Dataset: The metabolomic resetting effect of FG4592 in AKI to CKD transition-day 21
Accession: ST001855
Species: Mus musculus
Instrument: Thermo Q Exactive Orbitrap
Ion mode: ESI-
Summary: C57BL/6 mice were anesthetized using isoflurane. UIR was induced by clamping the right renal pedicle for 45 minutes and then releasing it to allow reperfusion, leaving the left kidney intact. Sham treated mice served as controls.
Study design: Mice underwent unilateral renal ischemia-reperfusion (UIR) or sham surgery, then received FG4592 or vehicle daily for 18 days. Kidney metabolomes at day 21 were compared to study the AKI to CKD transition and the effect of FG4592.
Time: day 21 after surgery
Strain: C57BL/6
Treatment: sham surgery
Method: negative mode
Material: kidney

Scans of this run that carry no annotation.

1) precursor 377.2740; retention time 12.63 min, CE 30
strong (>30%): 61.9865 87.9921 101.0989 182.7889 215.0842 247.8109 271.8421

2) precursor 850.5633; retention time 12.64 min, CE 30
strong (>30%): 255.2336 283.2438 327.2338
medium (5-30%): 168.0426 224.0697 229.1960 256.2361 279.2340 303.2342 328.2375 480.3109

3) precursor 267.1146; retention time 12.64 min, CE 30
strong (>30%): 252.0910 267.1149
medium (5-30%): 134.0459 253.0935
weak (<5%): 71.0120 73.0277 86.0573 263.8124

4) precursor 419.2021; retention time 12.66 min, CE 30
strong (>30%): 419.2027
medium (5-30%): 275.0504
weak (<5%): 61.9865 94.9791 377.9270

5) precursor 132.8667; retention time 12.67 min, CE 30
strong (>30%): 115.9195 132.8667
medium (5-30%): 90.0086 115.0027 116.9195
weak (<5%): 71.0125

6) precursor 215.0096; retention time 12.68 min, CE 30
strong (>30%): 215.0097
weak (<5%): 59.0122 177.9020

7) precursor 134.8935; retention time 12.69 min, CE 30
strong (>30%): 134.8935
weak (<5%): 92.0240 99.9245

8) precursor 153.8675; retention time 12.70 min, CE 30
strong (>30%): 153.8676
medium (5-30%): 109.0280 120.8954 123.0438 124.0389 126.0183
weak (<5%): 61.8996 66.0080 66.0332 82.0282 85.0028 87.9989 96.0075 109.0394 109.0645 110.0596 111.0189 112.0386 121.8952 136.0391

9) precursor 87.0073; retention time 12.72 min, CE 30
strong (>30%): 87.0074
medium (5-30%): 59.0123
weak (<5%): 57.3890 57.6116 74.4281 77.7086 79.3868 84.3097

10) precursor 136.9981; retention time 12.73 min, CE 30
strong (>30%): 93.0332 109.0030
medium (5-30%): 65.9970 80.9636 94.0285 99.9242

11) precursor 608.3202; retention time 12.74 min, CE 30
strong (>30%): 112.9843
weak (<5%): 255.2332

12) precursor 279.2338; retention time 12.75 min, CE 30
strong (>30%): 279.2339
medium (5-30%): 121.0279 122.0312
weak (<5%): 232.9244
